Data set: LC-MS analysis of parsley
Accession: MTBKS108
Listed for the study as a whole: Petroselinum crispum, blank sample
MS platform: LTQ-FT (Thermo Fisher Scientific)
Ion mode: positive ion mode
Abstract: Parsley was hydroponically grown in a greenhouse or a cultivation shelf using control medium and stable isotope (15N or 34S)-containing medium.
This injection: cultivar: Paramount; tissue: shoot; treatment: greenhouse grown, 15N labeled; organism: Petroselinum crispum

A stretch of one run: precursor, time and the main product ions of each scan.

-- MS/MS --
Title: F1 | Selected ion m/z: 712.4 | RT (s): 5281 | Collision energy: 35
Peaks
215.2 / 51
269.2 / 34
289.1 / 43
307.3 / 282
311.1 / 78
317.2 / 34
374.3 / 34
377.3 / 84
409.2 / 33
414.8 / 48
418.7 / 43
426.3 / 68
478.3 / 37
482.3 / 48
498.0 / 122
512.4 / 33
515.3 / 999
516.3 / 77
524.6 / 40
529.3 / 34
532.2 / 73
533.0 / 77
552.5 / 39
562.4 / 43
564.5 / 40
570.5 / 33
580.4 / 49
582.4 / 40
600.4 / 83
641.2 / 40
652.3 / 71
676.3 / 37
677.1 / 98
677.8 / 34
694.3 / 121
695.1 / 216

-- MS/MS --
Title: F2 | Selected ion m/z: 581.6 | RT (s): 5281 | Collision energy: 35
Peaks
213.1 / 65
249.0 / 48
253.1 / 34
254.9 / 36
267.0 / 42
269.2 / 142
287.2 / 539
307.3 / 25
309.1 / 53
311.3 / 41
313.3 / 238
341.3 / 999
393.2 / 147
410.6 / 78
411.3 / 566
422.3 / 54
423.5 / 32
429.3 / 25
439.3 / 185
447.3 / 42
451.4 / 45
465.1 / 82
467.2 / 39
474.1 / 26
479.3 / 35
483.1 / 331
489.5 / 24
501.8 / 30
507.4 / 64
521.5 / 77
523.6 / 53
537.4 / 24
545.2 / 27
563.2 / 125
563.9 / 84
564.6 / 35

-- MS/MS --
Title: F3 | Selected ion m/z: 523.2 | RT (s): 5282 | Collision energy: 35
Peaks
177.0 / 20
184.4 / 108
185.1 / 999
273.3 / 14
309.3 / 19
335.4 / 14
337.4 / 119
389.2 / 13
445.4 / 11
463.3 / 17
504.5 / 74
505.5 / 803

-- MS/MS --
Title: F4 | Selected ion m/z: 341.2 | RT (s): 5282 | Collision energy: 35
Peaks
121.1 / 41
130.9 / 12
135.0 / 30
137.0 / 10
143.0 / 15
147.1 / 11
157.0 / 22
159.1 / 22
163.1 / 14
168.9 / 15
173.1 / 15
181.1 / 35
183.0 / 22
203.2 / 10
209.1 / 11
223.2 / 15
235.2 / 10
243.0 / 33
245.1 / 13
247.3 / 54
281.2 / 11
283.2 / 14
285.1 / 11
295.3 / 14
299.3 / 27
305.3 / 43
313.3 / 19
323.3 / 999
325.1 / 12
341.1 / 12

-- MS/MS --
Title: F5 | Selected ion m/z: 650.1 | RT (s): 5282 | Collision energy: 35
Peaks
271.1 / 231
290.3 / 195
298.9 / 270
301.3 / 121
320.5 / 249
323.5 / 126
365.4 / 125
372.1 / 148
407.4 / 251
433.3 / 123
443.2 / 283
465.5 / 144
475.5 / 157
491.3 / 131
507.2 / 398
517.2 / 236
531.4 / 183
533.3 / 182
545.3 / 129
548.7 / 174
549.3 / 208
559.7 / 153
575.3 / 224
587.5 / 132
590.2 / 219
591.3 / 259
592.6 / 296
593.3 / 232
594.3 / 343
596.6 / 149
603.9 / 229
613.7 / 205
614.4 / 146
617.1 / 192
631.4 / 999
632.4 / 351

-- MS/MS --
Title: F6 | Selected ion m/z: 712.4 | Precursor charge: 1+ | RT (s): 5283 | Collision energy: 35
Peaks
283.1 / 161
297.2 / 24
307.2 / 150
313.0 / 19
318.5 / 14
350.4 / 27
382.4 / 21
383.2 / 20
475.3 / 27
492.6 / 18
497.0 / 20
502.5 / 20
515.3 / 999
521.2 / 31
532.3 / 108
533.2 / 62
534.2 / 24
543.3 / 32
552.4 / 26
569.4 / 20
570.6 / 28
581.5 / 20
599.3 / 21
600.7 / 39
647.5 / 102
651.3 / 20
652.6 / 24
662.1 / 42
664.4 / 18
666.1 / 29
675.5 / 23
677.2 / 16
680.6 / 15
693.4 / 51
694.4 / 108
695.1 / 29

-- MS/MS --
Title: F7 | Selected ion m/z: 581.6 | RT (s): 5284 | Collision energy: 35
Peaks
248.9 / 43
267.3 / 56
269.1 / 172
287.2 / 999
307.3 / 44
313.3 / 261
335.2 / 34
337.3 / 42
341.2 / 925
355.3 / 73
375.3 / 57
383.2 / 55
384.1 / 40
393.3 / 261
395.2 / 91
401.3 / 46
411.2 / 742
418.7 / 32
433.3 / 32
439.3 / 191
451.5 / 45
463.2 / 28
465.1 / 122
482.6 / 37
483.3 / 235
490.5 / 33
520.5 / 43
521.3 / 75
523.4 / 33
527.2 / 37
535.3 / 45
537.4 / 37
545.0 / 92
554.2 / 28
563.1 / 329
564.1 / 32

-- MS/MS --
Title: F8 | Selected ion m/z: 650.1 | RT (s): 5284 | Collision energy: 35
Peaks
194.9 / 97
209.2 / 105
291.4 / 137
295.4 / 101
320.2 / 193
329.3 / 146
336.2 / 116
353.3 / 111
354.5 / 104
381.2 / 177
382.1 / 142
388.4 / 143
394.2 / 96
415.2 / 197
427.1 / 96
445.4 / 105
453.3 / 127
463.4 / 97
477.3 / 134
491.4 / 194
495.6 / 96
507.5 / 297
519.1 / 108
529.1 / 139
562.7 / 163
575.4 / 291
587.3 / 210
591.3 / 113
593.5 / 176
603.6 / 186
605.3 / 132
613.5 / 287
614.5 / 116
615.8 / 143
631.2 / 999
632.5 / 133

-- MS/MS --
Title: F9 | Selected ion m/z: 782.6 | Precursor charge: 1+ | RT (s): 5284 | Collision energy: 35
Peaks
277.4 / 79
278.4 / 88
301.4 / 95
307.3 / 74
324.3 / 304
378.3 / 140
403.2 / 125
408.4 / 91
412.3 / 58
413.1 / 142
424.2 / 63
442.0 / 74
467.5 / 116
470.1 / 74
489.3 / 104
491.2 / 84
503.6 / 95
511.2 / 95
530.7 / 69
539.2 / 111
541.7 / 189
570.6 / 70
590.0 / 59
595.1 / 100
617.2 / 74
618.4 / 98
630.4 / 63
652.5 / 261
662.3 / 116
694.2 / 63
722.4 / 131
724.5 / 152
738.8 / 100
742.1 / 95
766.4 / 999
767.1 / 205

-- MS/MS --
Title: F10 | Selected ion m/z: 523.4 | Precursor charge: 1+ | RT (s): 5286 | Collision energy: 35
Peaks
177.0 / 20
184.0 / 14
185.1 / 999
287.1 / 13
319.1 / 22
331.2 / 16
337.3 / 176
339.6 / 14
343.2 / 12
351.4 / 11
359.2 / 14
405.3 / 26
407.3 / 16
425.3 / 29
463.4 / 23
465.7 / 18
469.4 / 14
477.4 / 20
505.3 / 806

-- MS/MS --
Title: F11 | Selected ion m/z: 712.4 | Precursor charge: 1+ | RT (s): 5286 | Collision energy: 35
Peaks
209.1 / 37
236.7 / 17
283.3 / 42
307.3 / 153
309.2 / 14
366.5 / 23
375.0 / 13
380.5 / 26
401.7 / 30
408.1 / 40
445.0 / 13
456.7 / 32
463.6 / 15
491.4 / 14
494.4 / 16
515.4 / 999
520.2 / 11
532.9 / 201
569.3 / 19
570.7 / 26
581.5 / 14
599.7 / 21
600.9 / 32
602.2 / 26
622.4 / 15
624.7 / 12
649.3 / 35
650.3 / 11
652.1 / 14
666.1 / 37
666.8 / 22
668.1 / 15
676.3 / 44
677.3 / 20
694.2 / 141
695.4 / 33

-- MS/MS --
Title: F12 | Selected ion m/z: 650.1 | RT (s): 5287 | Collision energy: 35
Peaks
271.1 / 458
311.3 / 331
315.3 / 195
323.2 / 230
329.1 / 246
343.4 / 272
352.4 / 365
356.2 / 228
361.3 / 186
389.0 / 201
393.2 / 362
414.3 / 230
421.2 / 396
432.6 / 198
458.5 / 272
461.3 / 290
470.9 / 204
483.1 / 436
484.3 / 361
491.1 / 674
493.5 / 470
501.5 / 396
502.8 / 263
507.7 / 195
509.5 / 186
519.1 / 571
559.3 / 380
561.4 / 227
581.2 / 299
589.4 / 999
590.5 / 222
593.3 / 408
594.2 / 192
603.9 / 195
631.4 / 824
632.4 / 357
